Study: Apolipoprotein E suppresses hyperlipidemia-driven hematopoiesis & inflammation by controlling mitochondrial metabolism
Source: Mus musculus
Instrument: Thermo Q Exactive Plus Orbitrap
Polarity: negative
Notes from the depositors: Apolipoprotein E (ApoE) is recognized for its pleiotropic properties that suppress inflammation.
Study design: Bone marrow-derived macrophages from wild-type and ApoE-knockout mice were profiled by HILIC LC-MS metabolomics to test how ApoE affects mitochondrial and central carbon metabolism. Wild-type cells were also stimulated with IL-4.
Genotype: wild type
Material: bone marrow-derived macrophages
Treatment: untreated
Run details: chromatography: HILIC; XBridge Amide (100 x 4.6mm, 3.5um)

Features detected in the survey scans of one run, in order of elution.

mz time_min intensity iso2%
298.0939 2.82 6.7e4 -
654.1135 2.82 5.9e4 -
310.1413 2.82 5.0e4 -
393.2321 2.82 4.9e4 -
407.2479 2.82 4.8e4 -
187.0615 2.82 4.7e4 -
568.9677 2.82 4.3e4 -
248.9028 2.82 4.2e4 -
421.2275 2.85 1.1e6 -
337.2062 2.85 1.1e6 -
351.2219 2.85 9.5e5 18
270.1350 2.85 9.2e5 -
100.9462 2.85 5.1e5 -
362.9704 2.85 2.2e5 -
485.2223 2.85 1.2e5 -
301.1063 2.85 1.1e5 -
365.2376 2.85 1.1e5 -
162.8428 2.85 8.0e4 -
60.0199 2.85 7.5e4 -
160.9357 2.85 6.2e4 -
409.2624 2.85 5.9e4 -
367.2317 2.85 5.0e4 -
330.0347 2.88 8.0e5 77
323.1904 2.88 7.6e5 -
243.1241 2.88 7.5e5 -
395.2483 2.88 5.7e5 -
314.1251 2.88 4.2e5 -
299.1096 2.88 3.2e5 -
291.0913 2.88 2.8e5 -
148.9528 2.88 1.9e5 -
334.0282 2.88 1.2e5 -
226.0615 2.88 1.2e5 -
318.9810 2.88 1.1e5 -
507.1865 2.88 1.0e5 -
250.1453 2.91 9.3e5 -
166.0408 2.91 7.6e5 -
268.9833 2.91 7.3e5 -
381.2325 2.91 5.9e5 -
367.2169 2.91 5.5e5 -
91.0223 2.91 4.9e5 -
155.1444 2.91 4.3e5 -
439.2743 2.91 3.5e5 -
153.8689 2.91 3.3e5 -
387.0984 2.91 3.1e5 -
225.0256 2.91 2.2e5 -
155.8660 2.91 2.2e5 -
799.0165 2.91 1.8e5 -
671.2709 2.91 1.7e5 -
105.9895 2.91 1.7e5 -
429.1596 2.91 1.6e5 -
134.8906 2.91 1.3e5 -
335.1901 2.91 1.0e5 -
282.9485 2.91 8.7e4 -
61.0204 2.91 6.8e4 -
134.8522 2.91 4.9e4 -
315.0756 2.93 1.0e6 -
867.5258 2.93 9.3e5 -
865.5109 2.93 8.8e5 -
841.5113 2.93 7.8e5 -
869.5408 2.93 6.2e5 -
353.2012 2.93 5.9e5 -
843.5259 2.93 5.9e5 -
821.5390 2.93 5.1e5 -
149.0098 2.93 3.9e5 -
251.1327 2.93 2.8e5 -
426.9689 2.93 2.7e5 -
817.5087 2.93 2.7e5 -
425.2585 2.93 2.6e5 -
411.2428 2.93 2.5e5 -
224.0279 2.93 2.2e5 -
483.3002 2.93 2.1e5 -
465.2897 2.93 1.7e5 -
299.0815 2.93 1.5e5 -
469.2848 2.93 1.3e5 -
501.2172 2.93 8.0e4 -
628.3275 2.93 7.9e4 -
96.9592 2.93 7.4e4 -
298.0480 2.93 7.0e4 -
118.8996 2.93 6.9e4 -
462.0687 2.96 9.3e5 -
819.5244 2.96 8.1e5 -
349.2063 2.96 4.6e5 -
249.1500 2.96 3.6e5 -
795.5249 2.96 3.1e5 -
793.5083 2.96 1.9e5 -
455.2690 2.96 1.7e5 -
329.1916 2.96 1.5e5 -
797.5384 2.96 1.3e5 -
218.9866 2.96 1.1e5 -
215.0387 2.96 1.1e5 -
340.1078 2.96 9.9e4 -
261.9779 2.96 9.0e4 -
614.3126 2.96 5.0e4 -
397.2274 2.99 3.4e5 -
307.1592 2.99 3.3e5 -
198.8614 2.99 3.3e5 -
237.1170 2.99 3.2e5 -
373.0974 2.99 2.8e5 -
441.2534 2.99 2.6e5 -
197.8084 2.99 1.8e5 -
312.2549 2.99 1.5e5 -
205.1601 2.99 1.3e5 -
224.0204 2.99 1.2e5 -
409.4064 2.99 1.2e5 -
773.5410 2.99 1.1e5 -
353.0496 2.99 8.6e4 -
273.1276 3.02 9.6e5 -
242.1766 3.02 9.3e5 -
194.9063 3.02 6.9e5 -
230.9972 3.02 5.3e5 -
640.4035 3.02 5.2e5 -
653.3047 3.02 4.0e5 -
219.1758 3.02 3.4e5 -
349.1701 3.02 3.3e5 -
335.1542 3.02 3.1e5 -
196.8643 3.02 3.0e5 -
547.2621 3.02 2.6e5 -
264.1611 3.02 2.1e5 -
342.2657 3.02 2.0e5 -
467.3055 3.02 2.0e5 -
596.3359 3.02 1.8e5 -
403.1924 3.02 1.6e5 -
195.8112 3.02 1.5e5 -
399.3128 3.02 1.5e5 -
485.2789 3.02 1.3e5 -
323.2601 3.02 1.2e5 -
101.0609 3.02 9.6e4 -
197.0209 3.02 9.1e4 -
379.1802 3.02 8.6e4 -
270.0658 3.02 8.5e4 -
279.1277 3.04 1.1e6 -
212.9796 3.04 8.8e5 -
361.1335 3.04 7.7e5 -
252.0738 3.04 7.5e5 -
233.1551 3.04 7.5e5 -
137.8921 3.04 6.1e5 -
208.9350 3.04 5.9e5 -
214.0725 3.04 5.6e5 -
223.1014 3.04 5.2e5 -
393.2785 3.04 5.1e5 -
325.3119 3.04 4.2e5 -
390.2407 3.04 4.2e5 -
221.1550 3.04 3.2e5 -
321.1750 3.04 3.2e5 -
367.3593 3.04 3.1e5 -
293.1434 3.04 2.5e5 -
210.9320 3.04 2.4e5 -
275.0364 3.04 2.2e5 -
357.2078 3.04 2.1e5 -
335.1179 3.04 1.8e5 -
404.1513 3.04 1.7e5 -
245.1034 3.04 1.6e5 -
383.2092 3.04 1.6e5 -
456.9739 3.04 1.6e5 -
256.0502 3.04 1.5e5 -
363.1856 3.04 1.5e5 -
750.5137 3.04 1.4e5 -
477.3594 3.04 1.4e5 -
385.2971 3.04 1.4e5 -
423.3856 3.04 1.4e5 -
374.1410 3.04 1.3e5 -
346.0108 3.04 1.2e5 -
481.2825 3.04 1.1e5 -
398.1056 3.04 1.1e5 -
158.9104 3.04 1.0e5 -
447.0649 3.04 1.0e5 -
79.9570 3.04 9.8e4 -
304.0523 3.04 8.3e4 -
132.9005 3.07 9.2e5 -
341.1616 3.07 8.7e5 -
188.9867 3.07 6.9e5 -
242.0346 3.07 4.0e5 -
405.2082 3.07 3.9e5 -
229.0543 3.07 3.7e5 -
262.0360 3.07 3.5e5 -
321.1387 3.07 3.4e5 -
437.2918 3.07 3.3e5 -
167.8372 3.07 2.8e5 -
169.8344 3.07 2.7e5 -
417.2515 3.07 2.4e5 -
437.2418 3.07 2.3e5 -
463.3074 3.07 2.1e5 -
413.2920 3.07 2.1e5 -
248.9736 3.07 1.9e5 -
391.2627 3.07 1.7e5 -
344.0141 3.07 1.5e5 -
171.8322 3.07 1.3e5 -
339.1647 3.07 1.2e5 -
401.3283 3.07 1.1e5 -
291.1613 3.07 1.1e5 -
253.1814 3.07 1.1e5 -
299.0271 3.07 1.0e5 -
365.1644 3.07 9.3e4 -
283.1015 3.07 8.9e4 -
172.9917 3.10 7.7e5 -
415.3077 3.10 7.2e5 -
257.1762 3.10 4.1e5 -
365.3436 3.10 3.5e5 -
339.3277 3.10 3.4e5 -
194.0827 3.10 2.6e5 -
